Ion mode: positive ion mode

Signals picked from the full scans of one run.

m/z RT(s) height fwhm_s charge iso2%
158.961 20 7.6e1 24 - -
639.885 42 1.5e2 4 - -
128.019 42 1.4e2 5 - -
110.000 43 7.7e2 3 - -
223.988 43 4.3e2 4 - -
200.972 43 2.9e2 4 - -
640.879 43 2.4e2 4 - -
671.835 43 1.9e2 4 - -
638.881 43 1.9e2 3 - -
641.872 43 1.8e2 3 - -
413.881 43 1.7e2 3 - -
670.838 43 1.7e2 3 - -
224.991 43 1.6e2 4 - -
382.926 43 1.5e2 4 - -
642.876 43 1.4e2 3 - -
184.961 43 1.4e2 4 - -
268.947 43 1.2e2 4 - -
672.829 43 1.2e2 3 - -
214.915 43 1.2e2 3 - -
112.968 43 1.1e2 4 - -
299.899 43 1.1e2 3 - -
384.928 43 1.1e2 4 - -
151.035 43 1.1e2 5 - -
202.972 43 1.0e2 4 - -
444.828 43 9.9e1 3 1 43
643.863 43 9.7e1 3 - -
414.884 43 9.4e1 4 - -
201.974 43 9.3e1 4 - -
673.827 43 8.9e1 4 - -
700.793 43 7.4e1 4 - -
270.947 43 6.2e1 4 - -
441.873 43 6.2e1 3 - -
526.899 43 6.1e1 4 - -
555.858 43 5.9e1 3 - -
182.962 43 3.6e2 4 - -
112.005 43 2.9e2 5 - -
213.915 43 2.9e2 4 - -
669.837 43 1.7e2 4 - -
225.986 43 1.5e2 3 1 12
183.963 43 1.2e2 3 - -
231.926 43 1.1e2 4 - -
415.878 43 9.9e1 3 - -
140.961 44 2.9e2 4 - -
111.009 44 2.9e2 4 - -
254.942 44 2.3e2 4 - -
114.988 44 1.5e2 4 - -
383.930 44 9.4e1 3 - -
244.871 44 6.6e1 3 - -
542.727 47 1.2e3 3 1 52
458.766 47 9.5e2 3 - -
526.755 47 3.3e2 3 - -
274.874 47 2.4e2 4 - -
442.795 47 2.4e2 3 - -
710.654 47 1.8e2 2 - -
528.754 47 1.5e2 3 - -
712.652 47 1.4e2 2 - -
610.721 47 9.9e1 2 - -
460.764 47 4.3e2 3 - -
716.610 47 3.7e2 3 - -
886.529 47 1.6e2 4 - -
190.913 47 1.0e2 3 - -
290.844 48 3.4e3 3 - -
206.880 48 1.9e3 2 - -
292.846 48 1.3e3 3 - -
208.884 48 7.1e2 3 - -
718.610 48 2.8e2 2 - -
634.649 48 2.6e2 2 - -
464.728 48 2.6e2 2 - -
124.924 48 2.3e2 3 - -
800.572 48 2.3e2 2 - -
374.806 48 2.0e2 3 - -
546.727 48 1.8e2 3 - -
884.535 48 1.8e2 3 - -
722.583 48 1.3e2 4 - -
702.632 48 1.2e2 3 - -
462.764 48 9.4e1 3 - -
804.564 48 8.6e1 3 - -
1074.455 48 6.9e1 4 - -
122.922 48 1.2e3 3 - -
754.575 48 1.3e2 2 - -
870.543 48 1.0e2 3 - -
756.575 48 9.4e1 3 - -
112.896 49 6.1e2 2 - -
208.974 49 4.0e2 2 - -
104.101 50 6.3e2 3 - -
185.033 50 2.5e2 3 - -
222.029 50 2.3e2 2 - -
105.111 50 1.1e2 3 - -
174.894 50 2.1e2 5 - -
446.758 50 1.4e2 3 - -
184.073 50 1.2e2 3 - -
186.018 51 1.8e2 2 - -
130.047 51 3.9e2 4 1 -
102.054 51 1.3e2 3 - -
148.058 52 5.2e2 3 - -
215.018 52 1.7e2 4 - -
104.069 52 1.6e2 2 - -
147.076 52 1.9e2 3 - -
219.027 52 1.5e2 6 - -
104.106 53 2.6e2 3 - -
